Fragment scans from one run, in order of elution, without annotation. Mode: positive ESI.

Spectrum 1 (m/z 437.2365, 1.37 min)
# m/z  Height
127.1080  88
127.9916  67
136.0318  86
152.9332  71
304.9795  67
322.8136  69
365.2109  67
402.9973  86
413.8829  75
437.2402  999

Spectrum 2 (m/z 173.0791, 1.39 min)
# m/z  Height
84.9587  278
97.0686  148
116.0536  151
128.9447  123
131.0099  151
135.9399  141
150.0151  299
155.9746  216
164.0281  173
173.0795  999

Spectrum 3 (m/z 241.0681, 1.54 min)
# m/z  Height
96.9380  126
152.0613  119
159.0684  144
171.0478  144
181.0470  617
196.7895  126
212.9675  179
213.0434  119
223.2100  140
241.0650  999

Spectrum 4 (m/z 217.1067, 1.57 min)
# m/z  Height
83.0479  232
84.9537  103
97.0662  129
99.0414  139
111.0429  219
127.0730  97
151.9345  103
173.0836  145
194.9392  119
217.1033  999

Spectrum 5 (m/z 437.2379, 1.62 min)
# m/z  Height
156.9160  51
231.0176  54
239.0977  75
337.8271  63
347.1866  86
356.1586  71
379.1342  63
413.0801  63
435.2379  71
437.2343  999

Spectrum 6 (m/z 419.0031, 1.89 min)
# m/z  Height
85.0255  145
107.0678  138
135.0058  142
147.1045  176
238.9933  176
342.0289  149
349.2206  142
416.2302  207
417.2351  172
419.0045  999

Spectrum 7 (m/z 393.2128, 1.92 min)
# m/z  Height
149.0340  112
157.0003  142
165.9776  110
167.0405  112
245.0789  118
248.0075  112
329.1806  128
360.3473  110
391.1961  142
393.2102  999

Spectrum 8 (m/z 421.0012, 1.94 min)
# m/z  Height
98.9803  249
128.0014  152
238.9925  449
241.0025  201
242.9855  185
285.1590  144
292.9637  144
373.2005  180
419.0042  842
421.0001  999

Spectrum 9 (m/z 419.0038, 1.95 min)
# m/z  Height
134.0910  599
145.0022  584
203.1533  738
221.0206  999
236.9747  630
237.9730  738
250.9455  630
255.0456  599
289.0758  599
322.8857  922

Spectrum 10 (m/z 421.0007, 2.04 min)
# m/z  Height
206.9655  105
221.0200  252
231.0951  124
239.9858  137
240.9841  192
348.8365  97
358.2106  152
396.2375  116
419.0040  959
421.0014  999

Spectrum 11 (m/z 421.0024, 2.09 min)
# m/z  Height
163.0126  81
165.0144  92
217.0384  68
221.0220  140
238.9883  153
252.9689  86
266.9884  77
341.0960  81
419.0062  760
421.0029  999

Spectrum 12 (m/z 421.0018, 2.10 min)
# m/z  Height
95.0912  79
218.0073  112
221.0166  160
227.0249  77
238.9912  84
240.9846  208
241.9810  68
361.2027  68
419.0019  999
421.0026  837

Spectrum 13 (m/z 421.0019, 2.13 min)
# m/z  Height
128.9879  102
204.9578  102
218.1196  112
221.0116  285
223.0146  149
238.9861  243
240.9822  340
280.9333  104
419.0053  999
420.9969  833

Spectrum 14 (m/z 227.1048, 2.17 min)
# m/z  Height
121.0861  67
123.0832  88
150.0936  86
155.0584  67
161.0665  67
181.0401  86
181.9511  125
199.0847  106
205.0950  136
227.1051  999

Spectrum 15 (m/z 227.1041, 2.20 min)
# m/z  Height
114.9500  125
126.0482  113
135.0494  120
163.0264  176
181.9520  193
183.0811  183
199.0870  188
204.9699  153
207.0533  261
227.1064  999

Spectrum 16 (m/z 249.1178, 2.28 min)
# m/z  Height
124.0384  463
145.0184  66
150.1265  40
161.0660  87
163.0236  73
181.0374  101
189.1308  54
204.0932  43
207.0578  88
249.1169  999

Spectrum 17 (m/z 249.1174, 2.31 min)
# m/z  Height
89.0604  86
124.0403  266
137.0124  97
154.1602  92
161.0622  140
208.0568  76
223.0177  74
227.1015  164
240.1191  99
249.1202  999

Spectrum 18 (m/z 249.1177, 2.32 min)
# m/z  Height
100.9909  140
106.0312  127
124.0377  999
160.0791  233
174.0711  116
181.0409  284
205.0956  233
207.0618  147
227.1090  123
249.1158  739

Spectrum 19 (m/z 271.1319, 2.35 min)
# m/z  Height
119.0010  95
137.0124  61
161.0674  165
163.0265  112
207.0545  115
208.0703  50
210.0570  263
218.1045  45
251.0817  182
271.1316  999

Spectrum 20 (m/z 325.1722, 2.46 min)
# m/z  Height
91.0530  78
133.0884  77
136.0751  780
164.0714  999
165.0741  179
182.0809  844
183.0851  172
204.0704  98
205.0159  97
263.1613  95

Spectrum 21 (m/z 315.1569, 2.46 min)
# m/z  Height
80.0534  78
89.0596  145
102.0895  71
133.0856  163
181.0415  136
207.0531  288
233.0703  138
251.0798  88
277.1039  138
315.1571  999

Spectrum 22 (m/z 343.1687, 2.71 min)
# m/z  Height
79.0509  41
109.1025  46
120.0777  46
135.1209  49
167.1088  41
200.0912  45
291.1876  51
325.2113  53
341.1466  107
343.1641  999

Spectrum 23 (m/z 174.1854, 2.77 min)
# m/z  Height
111.9855  50
122.0171  92
128.0624  50
150.0195  111
156.1761  300
174.1871  999

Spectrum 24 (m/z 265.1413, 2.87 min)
# m/z  Height
85.0991  64
121.0596  50
123.1177  81
133.0632  80
176.0978  49
193.1353  78
242.0513  64
247.1772  66
262.9597  52
265.1403  999

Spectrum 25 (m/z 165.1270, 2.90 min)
# m/z  Height
95.0480  225
121.0972  73
165.1273  999

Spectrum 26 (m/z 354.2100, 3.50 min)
# m/z  Height
91.0557  158
145.0650  147
159.0825  129
187.0365  159
195.1369  149
197.0921  109
313.1845  284
314.1934  212
331.1917  999
354.2141  123

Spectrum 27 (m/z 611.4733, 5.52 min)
# m/z  Height
85.1000  70
89.0597  529
133.0860  409
177.1122  152
221.1392  74
269.2485  155
429.2965  58
549.3406  97
608.3881  59
609.3630  999

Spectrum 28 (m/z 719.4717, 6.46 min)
# m/z  Height
89.0596  64
311.2947  689
312.2990  30
659.4672  71
717.4758  759
719.4716  999

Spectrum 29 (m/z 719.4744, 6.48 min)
# m/z  Height
89.0585  39
95.0840  19
284.2766  16
311.2951  340
451.2071  17
659.4773  30
660.4736  20
717.3965  17
717.4763  543
719.4750  999

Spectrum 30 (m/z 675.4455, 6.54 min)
# m/z  Height
83.0872  18
89.0600  20
95.0840  15
97.1025  14
219.2091  17
311.2968  238
363.1637  15
615.4409  29
673.4496  442
675.4454  999

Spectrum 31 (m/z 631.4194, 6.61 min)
# m/z  Height
109.1003  12
115.0756  16
311.2972  43
572.4386  11
573.4214  10
586.4033  10
629.4259  322
631.4188  999

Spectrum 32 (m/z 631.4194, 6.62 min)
# m/z  Height
87.0435  17
89.0609  18
133.0873  18
159.1153  15
285.7108  15
311.2964  26
319.1351  19
571.4181  25
629.4238  328
631.4190  999

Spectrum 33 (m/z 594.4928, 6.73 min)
# m/z  Height
89.0588  51
311.2951  999
312.2978  184
313.2973  31
592.3929  36
594.4932  245

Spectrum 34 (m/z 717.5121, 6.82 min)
# m/z  Height
109.1026  17
117.0909  17
128.0654  14
131.0847  17
173.1555  22
225.2058  18
326.3167  24
347.2779  15
549.5212  14
717.5130  999

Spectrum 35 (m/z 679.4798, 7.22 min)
# m/z  Height
133.0866  75
311.2903  45
312.2954  56
339.3270  870
340.3295  118
357.2787  44
538.5228  259
539.5214  127
665.5239  90
679.4766  999

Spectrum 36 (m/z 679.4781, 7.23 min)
# m/z  Height
177.1151  59
266.2849  68
311.2935  144
312.2942  54
339.3263  920
340.3285  139
538.5196  365
539.5229  82
665.5220  78
679.4757  999

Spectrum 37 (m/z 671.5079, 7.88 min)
# m/z  Height
141.1263  15
255.2314  15
283.2643  106
284.2662  26
299.2582  188
300.2596  28
357.2795  139
358.2849  21
669.4923  61
671.5077  999

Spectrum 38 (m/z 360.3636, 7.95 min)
# m/z  Height
91.0544  315
123.1138  49
167.0886  66
184.0813  60
268.2966  196
343.1862  62
358.2841  86
358.3249  62
358.3721  66
360.3650  999

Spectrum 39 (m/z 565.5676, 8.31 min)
# m/z  Height
281.2958  239
282.2808  904
283.2875  223
299.3090  292
309.3257  155
310.3104  999
311.3127  288
327.3365  481
550.5165  109
565.5717  507

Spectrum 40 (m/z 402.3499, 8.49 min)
# m/z  Height
121.0615  42
136.0517  169
137.0601  372
138.0675  119
150.0677  41
163.0742  72
177.0912  225
311.2964  36
400.3718  60
402.3501  999

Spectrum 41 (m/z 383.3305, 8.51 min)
# m/z  Height
77.0067  99
83.0870  149
95.0863  130
109.0658  94
131.0854  104
163.1138  168
175.1073  99
248.2523  102
381.3533  101
383.3343  999

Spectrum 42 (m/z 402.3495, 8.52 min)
# m/z  Height
107.0504  24
136.0511  34
137.0597  292
138.0671  82
150.0676  40
163.0778  34
177.0910  220
191.1061  24
400.3708  30
402.3504  999

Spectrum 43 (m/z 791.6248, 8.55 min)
# m/z  Height
117.0891  78
199.1702  467
227.2012  897
228.2029  81
255.2303  781
256.2354  67
283.2628  999
284.2664  192
311.2942  771
312.3008  160

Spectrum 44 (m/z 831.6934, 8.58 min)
# m/z  Height
283.2623  999
284.2647  139
311.2940  996
312.2967  231
327.2915  30
829.6348  134

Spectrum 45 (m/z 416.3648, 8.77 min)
# m/z  Height
123.0817  52
135.0806  27
150.0681  83
151.0754  529
152.0809  56
177.0897  60
191.1059  107
205.1222  34
414.3799  26
416.3650  999

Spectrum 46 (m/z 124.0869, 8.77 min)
# m/z  Height
96.0585  150
124.0869  999

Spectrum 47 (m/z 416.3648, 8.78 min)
# m/z  Height
123.0808  45
135.0817  21
150.0678  106
151.0754  601
152.0802  93
177.0918  37
191.1067  113
205.1208  35
416.3654  999

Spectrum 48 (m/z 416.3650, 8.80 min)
# m/z  Height
122.0726  26
123.0795  47
150.0670  84
151.0755  608
152.0807  73
177.0912  33
191.1064  129
205.1202  43
416.3650  999

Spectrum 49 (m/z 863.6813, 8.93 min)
# m/z  Height
227.2012  347
228.2065  40
255.2320  999
256.2356  167
283.2638  962
284.2651  159
311.2960  337
312.2976  80

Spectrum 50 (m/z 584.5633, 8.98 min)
# m/z  Height
280.3011  233
284.2952  172
296.2961  954
297.2999  292
298.3111  333
314.3036  212
564.5350  225
566.5500  999
567.5581  221
584.5557  563

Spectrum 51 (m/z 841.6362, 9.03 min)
# m/z  Height
227.2007  10
255.2315  35
256.2344  12
283.2644  37
284.2674  31
297.2782  9
311.2953  19
837.6868  24
838.6908  22
841.6396  999

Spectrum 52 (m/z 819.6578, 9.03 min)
# m/z  Height
227.2019  274
255.2328  999
256.2352  191
283.2638  963
284.2666  160
311.2950  257
312.3008  51

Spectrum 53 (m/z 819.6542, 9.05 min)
# m/z  Height
227.2003  275
255.2321  836
256.2332  147
283.2634  999
284.2657  157
311.2950  376
312.2969  73

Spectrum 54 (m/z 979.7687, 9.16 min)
# m/z  Height
255.2328  135
283.2644  999
284.2674  208
311.2958  155
312.2980  34

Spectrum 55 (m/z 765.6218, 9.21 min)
# m/z  Height
169.1062  6
189.0955  6
240.2681  6
283.2614  14
311.2965  31
312.3015  19
325.2213  6
625.4328  7
763.4927  9
765.6243  999

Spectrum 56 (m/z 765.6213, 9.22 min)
# m/z  Height
109.1000  7
283.2637  12
284.2664  16
311.2912  25
312.3056  6
481.3457  6
591.5518  6
625.4212  5
763.6577  6
765.6208  999

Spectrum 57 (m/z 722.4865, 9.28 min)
# m/z  Height
251.0440  167
327.0753  438
383.1369  292
439.2004  455
495.2629  977
496.2643  209
551.3224  182
607.3876  274
663.4498  999
664.4553  348

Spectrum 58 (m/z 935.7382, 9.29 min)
# m/z  Height
255.2295  217
256.2378  44
283.2620  999
284.2632  231
311.2932  170
312.2936  42

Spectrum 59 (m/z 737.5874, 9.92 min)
# m/z  Height
85.1035  11
87.0426  11
283.2668  59
284.2732  30
309.2781  16
494.4901  10
559.9556  11
734.5600  12
735.6337  10
737.5906  999

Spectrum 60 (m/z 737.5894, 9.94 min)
# m/z  Height
85.0985  7
283.2642  45
284.2643  14
309.2801  27
310.2780  12
563.5080  6
720.6170  8
733.6667  7
735.4454  8
737.5916  999

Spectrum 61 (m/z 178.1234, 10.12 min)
# m/z  Height
91.0538  69
119.0498  75
119.0860  87
124.0744  110
125.0807  55
134.0615  118
136.0968  69
150.0812  78
161.0825  87
178.1239  999

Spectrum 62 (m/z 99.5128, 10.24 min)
# m/z  Height
87.0051  233
88.0043  473
97.0107  999
98.0117  146

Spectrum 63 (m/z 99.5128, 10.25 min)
# m/z  Height
83.9929  60
87.0027  81
88.0051  451
89.0035  188
95.9969  72
96.0439  41
97.0102  999
98.0099  229

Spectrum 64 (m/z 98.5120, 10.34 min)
# m/z  Height
74.9323  130
74.9543  136
87.0038  647
88.9521  49
95.0121  114
96.0095  999

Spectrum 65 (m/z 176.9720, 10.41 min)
# m/z  Height
90.9485  168
114.9723  768
128.9537  452
135.9449  414
144.9563  186
146.9611  294
153.9528  365
158.9549  252
167.0209  252
176.9725  999

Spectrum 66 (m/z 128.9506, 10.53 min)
# m/z  Height
88.9699  110
114.9705  299
119.9504  157
120.0239  83
128.9519  999

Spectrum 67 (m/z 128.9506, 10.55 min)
# m/z  Height
88.9682  146
100.0203  73
106.9775  205
114.9717  999
117.0988  83
118.0273  161
118.9672  288
128.9546  994

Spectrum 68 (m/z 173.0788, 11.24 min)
# m/z  Height
78.9964  170
117.0123  170
122.0162  175
130.9730  180
131.9266  225
132.0062  270
148.9762  360
149.9403  325
150.0124  515
173.0809  999

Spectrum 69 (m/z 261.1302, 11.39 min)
# m/z  Height
83.0872  999
186.0659  411
201.0777  725
239.0756  470
259.0662  352

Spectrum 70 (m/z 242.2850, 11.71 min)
# m/z  Height
85.1010  57
99.1204  125
105.9118  35
181.0837  125
242.2858  999

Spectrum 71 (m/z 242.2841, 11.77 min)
# m/z  Height
81.0691  76
85.1019  95
107.0876  136
182.0529  158
190.8753  85
242.2865  999

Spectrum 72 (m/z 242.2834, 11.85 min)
# m/z  Height
81.0702  113
85.1043  106
95.0877  133
123.1148  173
155.1802  110
205.1211  96
242.2861  999

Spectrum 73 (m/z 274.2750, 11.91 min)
# m/z  Height
88.0765  53
95.0480  31
95.0877  39
149.1405  95
228.2277  71
248.1881  58
256.2643  51
274.2765  999

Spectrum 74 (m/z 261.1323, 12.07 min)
# m/z  Height
226.8945  141
261.1351  999

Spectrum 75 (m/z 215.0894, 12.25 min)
# m/z  Height
158.0286  117
161.1351  96
167.9497  200
215.0879  999

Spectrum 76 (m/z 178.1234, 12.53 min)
# m/z  Height
153.9570  277
178.1220  999

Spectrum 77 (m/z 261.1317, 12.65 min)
# m/z  Height
158.0961  73
190.9585  76
208.8817  85
219.0735  67
232.8906  79
254.9476  82
261.1295  999

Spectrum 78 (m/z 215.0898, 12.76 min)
# m/z  Height
131.9289  258
133.9315  108
149.9406  540
151.9373  86
167.9535  115
169.9314  103
172.9561  96
190.9629  178
201.9185  79
215.0873  999

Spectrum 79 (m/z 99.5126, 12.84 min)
# m/z  Height
77.9936  54
87.0047  999
87.9894  88
88.0049  114
96.0087  875
97.0101  694
98.0061  58

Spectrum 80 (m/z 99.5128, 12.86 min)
# m/z  Height
77.9982  59
78.9989  61
87.0044  612
88.0048  187
88.0203  71
89.0044  82
90.9474  97
96.0090  999
97.0110  571
98.0067  76

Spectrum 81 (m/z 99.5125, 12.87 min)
# m/z  Height
78.9999  85
87.0047  545
88.0042  75
88.0226  180
89.0004  113
90.9479  155
96.0086  523
97.0101  999
98.0064  107

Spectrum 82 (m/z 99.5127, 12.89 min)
# m/z  Height
74.9399  92
79.9971  168
87.0048  999
88.0036  176
88.0251  130
90.9482  84
96.0093  714
97.0105  731
98.0083  296

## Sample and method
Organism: Homo sapiens
Instrument: maXis
Extract: 90% ethanol
Method: RP C18 LC-MS/MS positive, maXis qTOF
Material: feces (swab extract)
Dataset: AMG 500 antibiotics 09222016
Keywords: Fecal, American Gut, antibiotic
